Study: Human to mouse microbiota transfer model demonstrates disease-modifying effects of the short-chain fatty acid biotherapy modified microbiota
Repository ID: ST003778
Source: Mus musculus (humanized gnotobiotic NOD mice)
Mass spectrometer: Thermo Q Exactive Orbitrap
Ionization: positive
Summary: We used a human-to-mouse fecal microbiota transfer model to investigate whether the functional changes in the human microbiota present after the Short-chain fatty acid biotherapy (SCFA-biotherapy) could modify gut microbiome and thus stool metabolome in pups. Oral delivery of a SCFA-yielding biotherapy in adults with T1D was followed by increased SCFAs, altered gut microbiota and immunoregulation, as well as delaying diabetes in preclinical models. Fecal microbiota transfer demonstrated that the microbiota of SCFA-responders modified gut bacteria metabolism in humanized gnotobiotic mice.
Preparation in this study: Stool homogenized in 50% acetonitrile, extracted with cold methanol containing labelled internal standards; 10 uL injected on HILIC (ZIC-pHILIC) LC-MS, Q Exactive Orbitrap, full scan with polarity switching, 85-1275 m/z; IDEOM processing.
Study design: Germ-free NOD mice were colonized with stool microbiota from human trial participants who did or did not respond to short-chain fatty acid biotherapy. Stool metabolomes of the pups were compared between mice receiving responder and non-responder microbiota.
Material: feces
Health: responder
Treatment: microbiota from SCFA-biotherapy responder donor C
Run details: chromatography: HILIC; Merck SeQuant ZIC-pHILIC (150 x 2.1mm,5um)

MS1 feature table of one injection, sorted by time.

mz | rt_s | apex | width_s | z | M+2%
350.139 | 656 | 1.4e6 | 7 | - | -
225.123 | 656 | 1.4e6 | 32 | - | -
310.091 | 656 | 1.4e6 | 87 | - | -
169.069 | 656 | 1.2e6 | 12 | - | -
228.098 | 657 | 3.3e6 | 17 | - | -
196.108 | 657 | 3.3e6 | 15 | - | -
305.150 | 657 | 2.6e6 | 14 | - | -
349.152 | 657 | 1.8e6 | 12 | - | -
430.176 | 657 | 1.7e6 | 15 | - | -
156.041 | 657 | 1.5e6 | 16 | - | -
396.178 | 657 | 1.2e6 | 18 | - | -
308.123 | 657 | 1.1e6 | 5 | - | -
381.165 | 657 | 1.1e6 | 15 | - | -
399.176 | 658 | 4.0e6 | 30 | 1 | -
148.061 | 658 | 1.8e6 | 14 | - | -
382.199 | 658 | 1.4e6 | 30 | - | -
326.124 | 658 | 1.3e6 | 67 | - | -
367.151 | 658 | 1.2e6 | 24 | - | -
243.123 | 659 | 3.9e6 | 14 | - | -
100.076 | 659 | 1.3e6 | 20 | - | -
383.182 | 659 | 1.0e6 | 15 | - | -
248.150 | 660 | 2.2e6 | 15 | - | -
179.107 | 660 | 1.6e6 | 15 | - | -
421.159 | 660 | 1.5e6 | 19 | - | -
199.080 | 660 | 1.5e6 | 16 | - | -
236.103 | 660 | 1.1e6 | 31 | - | -
172.072 | 660 | 1.1e6 | 14 | - | -
456.212 | 661 | 1.1e6 | 19 | - | -
411.187 | 661 | 1.1e6 | 14 | - | -
176.129 | 662 | 3.7e6 | 22 | - | -
133.106 | 662 | 2.9e6 | 15 | - | -
225.112 | 662 | 2.7e6 | 14 | - | -
255.097 | 662 | 1.8e6 | 15 | - | -
303.105 | 662 | 1.6e6 | 54 | - | -
92.110 | 662 | 1.1e6 | 15 | - | -
265.105 | 663 | 4.2e6 | 15 | - | -
86.097 | 663 | 3.0e6 | 15 | - | -
378.176 | 663 | 2.6e6 | 64 | - | -
297.181 | 663 | 2.0e6 | 13 | - | -
384.188 | 663 | 1.8e6 | 17 | - | -
375.192 | 664 | 5.0e6 | 17 | 1 | -
178.072 | 664 | 3.5e6 | 25 | - | -
344.133 | 664 | 1.4e6 | 22 | - | -
359.144 | 664 | 1.3e6 | 12 | - | -
306.119 | 664 | 1.3e6 | 103 | - | -
278.089 | 664 | 5.2e6 | 15 | - | -
326.145 | 664 | 5.1e6 | 20 | - | -
214.108 | 664 | 3.8e6 | 26 | - | -
271.129 | 664 | 2.9e6 | 52 | - | -
289.091 | 664 | 2.1e6 | 41 | - | -
353.135 | 664 | 1.6e6 | 41 | - | -
159.064 | 664 | 1.5e6 | 28 | - | -
114.055 | 664 | 1.2e6 | 43 | - | -
223.095 | 664 | 1.2e6 | 37 | - | -
397.161 | 664 | 1.1e6 | 22 | - | -
210.077 | 665 | 3.9e6 | 42 | - | -
174.124 | 665 | 3.5e6 | 15 | - | -
200.054 | 665 | 1.7e6 | 10 | - | -
280.105 | 665 | 1.2e6 | 25 | - | -
211.106 | 666 | 5.6e6 | 19 | - | -
236.093 | 666 | 5.3e6 | 17 | - | -
187.072 | 666 | 2.9e6 | 17 | - | -
178.108 | 666 | 2.5e6 | 29 | - | -
331.100 | 666 | 2.4e6 | 25 | - | -
243.098 | 666 | 2.3e6 | 22 | - | -
140.054 | 666 | 2.1e6 | 20 | - | -
335.131 | 666 | 1.6e6 | 16 | - | -
180.116 | 666 | 1.2e6 | 13 | - | -
325.138 | 667 | 3.2e6 | 31 | - | -
362.156 | 667 | 1.5e6 | 14 | - | -
199.108 | 667 | 1.2e6 | 36 | - | -
469.266 | 667 | 1.1e6 | 16 | - | -
252.087 | 668 | 3.8e6 | 17 | - | -
238.082 | 668 | 2.2e6 | 16 | - | -
236.067 | 668 | 1.8e6 | 14 | - | -
328.102 | 668 | 1.2e6 | 87 | - | -
334.092 | 669 | 2.6e6 | 17 | - | -
203.140 | 669 | 1.8e6 | 29 | - | -
300.106 | 669 | 1.7e6 | 29 | - | -
277.104 | 669 | 1.1e6 | 32 | - | -
170.093 | 669 | 1.0e6 | 13 | - | -
292.166 | 670 | 2.6e6 | 16 | - | -
191.049 | 670 | 2.4e6 | 17 | - | -
284.135 | 670 | 2.2e6 | 17 | - | -
315.156 | 670 | 2.0e6 | 20 | - | -
322.176 | 670 | 1.9e6 | 16 | - | -
287.162 | 670 | 1.4e6 | 22 | - | -
209.092 | 670 | 1.4e6 | 24 | - | -
266.160 | 670 | 1.2e6 | 15 | - | -
239.103 | 671 | 2.8e6 | 30 | - | -
392.166 | 671 | 1.4e6 | 18 | - | -
202.072 | 671 | 1.4e6 | 70 | - | -
299.172 | 671 | 1.4e6 | 14 | - | -
278.150 | 671 | 1.2e6 | 35 | - | -
324.129 | 671 | 1.1e6 | 44 | - | -
453.272 | 671 | 1.0e6 | 15 | - | -
196.072 | 672 | 3.4e6 | 19 | - | -
371.183 | 672 | 1.9e6 | 24 | - | -
344.150 | 673 | 2.9e6 | 11 | - | -
439.256 | 673 | 2.7e6 | 15 | - | -
266.124 | 673 | 1.4e6 | 25 | - | -
385.160 | 673 | 1.4e6 | 20 | - | -
372.181 | 673 | 1.3e6 | 16 | - | -
245.186 | 673 | 1.1e6 | 12 | - | -
273.108 | 674 | 4.0e6 | 23 | - | -
236.129 | 674 | 3.0e6 | 15 | - | -
259.080 | 674 | 2.4e6 | 33 | - | -
324.192 | 674 | 2.1e6 | 21 | - | -
231.086 | 674 | 1.7e6 | 30 | - | -
328.139 | 674 | 1.6e6 | 17 | - | -
249.124 | 674 | 1.1e6 | 26 | - | -
298.114 | 674 | 1.0e6 | 46 | - | -
188.103 | 674 | 4.9e6 | 20 | - | -
343.198 | 674 | 3.9e6 | 19 | - | -
265.155 | 674 | 3.7e6 | 15 | - | -
144.102 | 674 | 3.6e6 | 18 | - | -
112.051 | 674 | 3.2e6 | 15 | - | -
195.113 | 674 | 2.6e6 | 15 | - | -
104.107 | 674 | 2.1e6 | 13 | - | -
281.162 | 674 | 1.9e6 | 9 | - | -
381.202 | 674 | 1.7e6 | 14 | - | -
172.097 | 674 | 1.3e6 | 62 | - | -
194.082 | 674 | 1.2e6 | 19 | - | -
218.093 | 674 | 1.0e6 | 21 | - | -
268.042 | 675 | 1.8e6 | 18 | - | -
211.095 | 675 | 1.5e6 | 15 | - | -
119.055 | 675 | 1.3e6 | 16 | - | -
219.134 | 676 | 5.6e6 | 14 | - | -
226.015 | 676 | 1.7e6 | 19 | - | -
312.127 | 676 | 1.4e6 | 35 | - | -
267.098 | 676 | 1.4e6 | 36 | - | -
403.183 | 676 | 1.0e6 | 7 | - | -
245.161 | 677 | 5.4e6 | 17 | - | -
380.155 | 677 | 1.2e6 | 45 | - | -
288.088 | 677 | 1.2e6 | 16 | - | -
161.100 | 677 | 1.0e6 | 15 | - | -
494.181 | 677 | 1.0e6 | 12 | - | -
341.263 | 678 | 1.6e6 | 32 | - | -
144.618 | 678 | 1.0e6 | 13 | - | -
333.116 | 679 | 4.8e6 | 11 | - | -
333.155 | 679 | 4.3e6 | 15 | - | -
158.093 | 679 | 4.1e6 | 14 | - | -
213.098 | 679 | 3.1e6 | 116 | - | -
104.053 | 679 | 2.1e6 | 16 | - | -
238.129 | 679 | 2.0e6 | 18 | - | -
184.092 | 679 | 1.1e6 | 13 | - | -
321.145 | 680 | 1.1e6 | 52 | - | -
216.098 | 681 | 5.6e6 | 32 | - | -
350.136 | 681 | 2.3e6 | 26 | - | -
398.229 | 681 | 1.5e6 | 19 | - | -
157.098 | 681 | 1.2e6 | 23 | - | -
346.162 | 681 | 1.1e6 | 10 | - | -
261.181 | 682 | 4.6e6 | 16 | 1 | -
483.246 | 682 | 3.9e6 | 15 | 1 | -
314.172 | 682 | 2.0e6 | 15 | - | -
336.192 | 683 | 3.8e6 | 20 | 1 | -
182.103 | 683 | 1.6e6 | 15 | - | -
138.049 | 683 | 1.0e6 | 12 | - | -
278.124 | 684 | 5.0e6 | 109 | - | -
277.118 | 684 | 4.2e6 | 18 | - | -
151.062 | 684 | 3.4e6 | 15 | - | -
296.074 | 684 | 2.5e6 | 22 | - | -
341.171 | 684 | 1.5e6 | 35 | - | -
369.166 | 684 | 1.4e6 | 22 | - | -
375.158 | 684 | 1.3e6 | 32 | - | -
240.109 | 684 | 1.2e6 | 35 | - | -
111.044 | 684 | 3.3e6 | 23 | - | -
236.114 | 684 | 3.3e6 | 29 | - | -
304.139 | 684 | 2.4e6 | 68 | - | -
359.158 | 684 | 1.7e6 | 26 | - | -
263.090 | 684 | 1.3e6 | 17 | - | -
217.091 | 684 | 1.0e6 | 20 | - | -
186.088 | 685 | 1.9e6 | 25 | - | -
290.143 | 685 | 1.9e6 | 29 | - | -
302.123 | 685 | 1.2e6 | 9 | - | -
241.130 | 685 | 1.2e6 | 41 | - | -
307.166 | 686 | 3.4e6 | 18 | 1 | -
276.144 | 686 | 2.3e6 | 40 | - | -
272.125 | 686 | 2.3e6 | 18 | - | -
303.139 | 686 | 2.3e6 | 33 | - | -
187.058 | 686 | 1.7e6 | 36 | - | -
344.093 | 686 | 1.3e6 | 18 | - | -
251.140 | 687 | 3.0e6 | 17 | - | -
323.125 | 687 | 1.5e6 | 19 | - | -
431.178 | 687 | 1.4e6 | 52 | - | -
159.077 | 687 | 1.0e6 | 18 | - | -
294.120 | 688 | 4.0e6 | 18 | - | -
285.158 | 688 | 3.1e6 | 13 | - | -
111.055 | 688 | 2.8e6 | 14 | - | -
291.106 | 688 | 2.6e6 | 29 | - | -
274.128 | 688 | 1.8e6 | 66 | - | -
354.203 | 688 | 1.4e6 | 27 | - | -
355.164 | 688 | 1.1e6 | 18 | - | -
286.142 | 689 | 2.6e6 | 21 | - | -
177.076 | 689 | 1.6e6 | 28 | - | -
316.102 | 689 | 1.5e6 | 26 | - | -
344.133 | 689 | 1.2e6 | 20 | - | -
371.160 | 689 | 1.0e6 | 15 | - | -
219.086 | 690 | 2.5e6 | 30 | - | -
237.153 | 690 | 2.4e6 | 15 | - | -
286.106 | 690 | 2.2e6 | 15 | - | -
391.188 | 690 | 1.7e6 | 16 | - | -
188.056 | 690 | 1.4e6 | 16 | - | -
266.102 | 690 | 1.2e6 | 43 | - | -
241.082 | 691 | 1.7e6 | 22 | - | -
180.077 | 692 | 2.4e6 | 16 | - | -
347.182 | 692 | 1.1e6 | 47 | - | -
220.082 | 692 | 1.0e6 | 59 | - | -
224.092 | 693 | 3.9e6 | 26 | - | -
282.096 | 693 | 1.3e6 | 60 | - | -
237.087 | 693 | 1.1e6 | 68 | - | -
225.087 | 694 | 1.6e6 | 36 | - | -
245.064 | 694 | 1.4e6 | 18 | - | -
215.140 | 694 | 1.4e6 | 24 | - | -
127.039 | 694 | 1.2e6 | 67 | - | -
320.163 | 695 | 4.0e6 | 16 | - | -
315.118 | 695 | 2.4e6 | 24 | - | -
231.134 | 695 | 1.9e6 | 25 | - | -
262.165 | 695 | 1.3e6 | 41 | - | -
441.210 | 695 | 1.1e6 | 15 | - | -
313.153 | 695 | 1.5e6 | 8 | - | -
142.087 | 695 | 1.2e6 | 15 | - | -
413.219 | 695 | 1.1e6 | 16 | - | -
239.090 | 695 | 1.0e6 | 40 | - | -
243.134 | 696 | 2.2e6 | 26 | - | -
349.161 | 696 | 1.5e6 | 26 | - | -
344.168 | 696 | 1.3e6 | 24 | - | -
227.080 | 696 | 1.2e6 | 14 | - | -
189.142 | 697 | 1.7e6 | 14 | - | -
173.129 | 697 | 1.1e6 | 14 | - | -
465.271 | 697 | 1.1e6 | 24 | - | -
138.055 | 698 | 3.7e6 | 20 | - | -
293.113 | 698 | 2.8e6 | 27 | - | -
140.082 | 698 | 2.3e6 | 12 | - | -
214.092 | 698 | 1.7e6 | 49 | - | -
388.122 | 698 | 1.0e6 | 41 | - | -
290.087 | 699 | 2.9e6 | 20 | - | -
252.109 | 699 | 2.1e6 | 28 | - | -
240.123 | 699 | 1.7e6 | 26 | - | -
332.133 | 699 | 1.6e6 | 25 | - | -
310.150 | 700 | 5.3e6 | 22 | - | -
414.203 | 701 | 3.8e6 | 19 | 1 | -
341.133 | 701 | 2.9e6 | 15 | - | -
197.093 | 701 | 2.4e6 | 29 | - | -
189.106 | 701 | 1.9e6 | 15 | - | -
275.161 | 701 | 1.3e6 | 24 | - | -
207.087 | 701 | 1.2e6 | 49 | - | -
460.187 | 701 | 1.1e6 | 9 | - | -
211.106 | 702 | 5.1e6 | 16 | - | -
251.103 | 702 | 5.0e6 | 18 | - | -
189.076 | 702 | 4.1e6 | 24 | - | -
316.138 | 702 | 2.9e6 | 31 | - | -
270.109 | 702 | 1.7e6 | 22 | - | -
191.129 | 702 | 1.6e6 | 15 | - | -
291.134 | 702 | 1.4e6 | 14 | - | -
333.166 | 702 | 1.2e6 | 24 | - | -
309.181 | 702 | 1.1e6 | 21 | - | -
201.107 | 703 | 1.7e6 | 24 | - | -
261.129 | 703 | 1.3e6 | 40 | - | -
470.188 | 703 | 1.1e6 | 16 | - | -
319.151 | 704 | 1.6e6 | 32 | - | -
434.228 | 704 | 1.0e6 | 14 | - | -
379.198 | 705 | 3.3e6 | 16 | 1 | -
199.070 | 705 | 2.3e6 | 17 | - | -
413.192 | 705 | 2.1e6 | 15 | - | -
331.129 | 705 | 1.6e6 | 29 | - | -
469.267 | 705 | 1.0e6 | 16 | - | -
310.176 | 706 | 2.2e6 | 15 | - | -
287.137 | 706 | 2.1e6 | 17 | - | -
138.103 | 706 | 1.5e6 | 18 | - | -
225.116 | 706 | 1.5e6 | 20 | - | -
382.169 | 706 | 1.1e6 | 38 | - | -
330.116 | 707 | 4.9e6 | 53 | - | -
271.093 | 707 | 1.1e6 | 15 | - | -
259.141 | 707 | 1.1e6 | 16 | - | -
197.005 | 707 | 1.1e6 | 10 | - | -
385.173 | 707 | 1.0e6 | 22 | - | -
127.050 | 708 | 2.8e6 | 15 | - | -
213.088 | 708 | 2.6e6 | 18 | - | -
434.167 | 708 | 1.6e6 | 45 | - | -
182.057 | 708 | 1.0e6 | 15 | - | -
288.204 | 709 | 2.2e6 | 29 | - | -
214.119 | 709 | 1.9e6 | 17 | - | -
198.124 | 709 | 1.7e6 | 11 | - | -
214.108 | 710 | 2.4e6 | 26 | - | -
351.176 | 710 | 1.9e6 | 12 | - | -
147.077 | 710 | 1.3e6 | 24 | - | -
342.080 | 710 | 1.1e6 | 17 | - | -
192.124 | 711 | 4.0e6 | 16 | - | -
228.098 | 711 | 4.0e6 | 22 | - | -
205.083 | 711 | 3.1e6 | 32 | - | -
202.119 | 711 | 2.6e6 | 15 | - | -
305.124 | 711 | 2.1e6 | 15 | - | -
353.145 | 711 | 1.3e6 | 20 | - | -
381.165 | 711 | 1.2e6 | 60 | - | -
175.072 | 712 | 4.9e6 | 14 | - | -
247.129 | 712 | 4.8e6 | 24 | - | -
355.149 | 712 | 1.4e6 | 18 | - | -
333.116 | 712 | 1.2e6 | 30 | - | -
222.055 | 713 | 1.9e6 | 14 | - | -
313.103 | 713 | 1.4e6 | 27 | - | -
373.160 | 713 | 1.3e6 | 25 | - | -
323.161 | 714 | 1.9e6 | 18 | - | -
368.182 | 714 | 1.0e6 | 25 | - | -
174.113 | 715 | 4.3e6 | 23 | - | -
238.071 | 715 | 4.2e6 | 28 | 1 | -
263.112 | 715 | 2.1e6 | 20 | - | -
230.139 | 715 | 5.0e6 | 21 | - | -
336.067 | 715 | 3.0e6 | 22 | - | -
347.124 | 715 | 2.8e6 | 31 | - | -
272.136 | 715 | 1.2e6 | 34 | - | -
266.113 | 715 | 1.1e6 | 18 | - | -
264.145 | 716 | 1.7e6 | 30 | - | -
212.129 | 717 | 1.1e6 | 20 | - | -
253.082 | 717 | 1.0e6 | 33 | - | -
313.153 | 718 | 3.0e6 | 15 | - | -
301.138 | 718 | 1.5e6 | 21 | - | -
276.071 | 718 | 1.4e6 | 15 | - | -
185.093 | 718 | 1.4e6 | 32 | - | -
317.161 | 718 | 1.4e6 | 14 | - | -
358.049 | 718 | 1.0e6 | 14 | - | -
292.103 | 719 | 3.5e6 | 77 | - | -
240.073 | 720 | 2.6e6 | 13 | - | -
308.135 | 721 | 4.3e6 | 76 | - | -
224.056 | 721 | 1.5e6 | 11 | - | -
104.071 | 721 | 1.5e6 | 24 | - | -
368.218 | 721 | 1.3e6 | 12 | - | -
375.188 | 721 | 1.1e6 | 23 | - | -
154.050 | 721 | 1.1e6 | 33 | - | -
170.093 | 722 | 3.8e6 | 16 | - | -
144.077 | 722 | 2.1e6 | 16 | - | -
185.056 | 722 | 1.6e6 | 15 | - | -
293.150 | 722 | 1.4e6 | 16 | - | -
401.167 | 722 | 1.1e6 | 69 | - | -
184.109 | 723 | 2.0e6 | 24 | - | -
295.092 | 723 | 1.4e6 | 38 | - | -
366.131 | 723 | 1.2e6 | 6 | - | -
234.044 | 723 | 1.0e6 | 18 | - | -
289.176 | 724 | 4.8e6 | 16 | - | -
285.055 | 724 | 2.6e6 | 15 | - | -
329.085 | 724 | 1.4e6 | 64 | - | -
213.124 | 725 | 3.3e6 | 25 | - | -
299.160 | 725 | 1.1e6 | 40 | - | -
247.099 | 725 | 1.1e6 | 15 | - | -
217.155 | 725 | 3.1e6 | 18 | - | -
260.197 | 725 | 1.5e6 | 25 | - | -
168.066 | 726 | 3.1e6 | 40 | - | -
319.133 | 726 | 1.8e6 | 22 | - | -
401.203 | 726 | 1.0e6 | 21 | - | -
325.101 | 727 | 4.3e6 | 26 | - | -
196.061 | 727 | 2.5e6 | 41 | - | -
399.180 | 727 | 1.3e6 | 5 | - | -
187.072 | 728 | 3.6e6 | 15 | - | -
385.123 | 728 | 1.6e6 | 21 | - | -
209.054 | 728 | 1.4e6 | 15 | - | -
380.181 | 728 | 1.2e6 | 12 | - | -
209.093 | 728 | 1.1e6 | 19 | - | -
427.183 | 728 | 1.0e6 | 36 | - | -
164.046 | 729 | 1.5e6 | 15 | - | -
287.160 | 729 | 1.5e6 | 18 | - | -
218.139 | 729 | 1.4e6 | 32 | - | -
235.108 | 729 | 1.1e6 | 18 | - | -
309.144 | 729 | 1.0e6 | 26 | - | -
242.114 | 730 | 2.8e6 | 49 | - | -
374.041 | 730 | 2.5e6 | 15 | - | -
204.098 | 730 | 1.5e6 | 23 | - | -
195.025 | 730 | 1.5e6 | 17 | - | -
304.153 | 731 | 4.6e6 | 35 | - | -
276.107 | 731 | 2.1e6 | 24 | - | -
279.133 | 731 | 1.6e6 | 15 | - | -
247.080 | 731 | 1.3e6 | 69 | - | -
225.124 | 731 | 1.1e6 | 37 | - | -
240.143 | 731 | 1.1e6 | 16 | - | -
203.103 | 733 | 4.6e6 | 17 | 1 | -
228.033 | 733 | 2.1e6 | 26 | - | -
360.165 | 733 | 2.0e6 | 35 | - | -
280.104 | 733 | 1.5e6 | 29 | - | -
397.137 | 734 | 5.6e6 | 20 | 1 | -
275.124 | 734 | 4.1e6 | 94 | - | -
181.098 | 734 | 1.9e6 | 17 | - | -
225.074 | 734 | 1.5e6 | 34 | - | -
298.129 | 734 | 1.3e6 | 66 | - | -
271.141 | 736 | 1.8e6 | 25 | - | -
317.084 | 736 | 1.1e6 | 68 | - | -
341.147 | 736 | 1.9e6 | 15 | - | -
387.108 | 736 | 1.2e6 | 15 | - | -
203.140 | 736 | 1.0e6 | 14 | - | -
346.162 | 737 | 1.8e6 | 16 | - | -
254.150 | 737 | 1.8e6 | 15 | - | -
384.213 | 737 | 1.6e6 | 13 | - | -
233.064 | 737 | 1.1e6 | 21 | - | -
248.150 | 737 | 1.1e6 | 41 | - | -
194.103 | 738 | 2.8e6 | 17 | - | -
284.125 | 738 | 1.4e6 | 46 | - | -
385.040 | 738 | 1.0e6 | 22 | - | -
316.152 | 738 | 1.0e6 | 18 | - | -
222.077 | 739 | 1.6e6 | 30 | - | -
425.177 | 739 | 1.3e6 | 14 | - | -
321.115 | 739 | 1.3e6 | 41 | - | -
470.188 | 739 | 1.1e6 | 11 | - | -
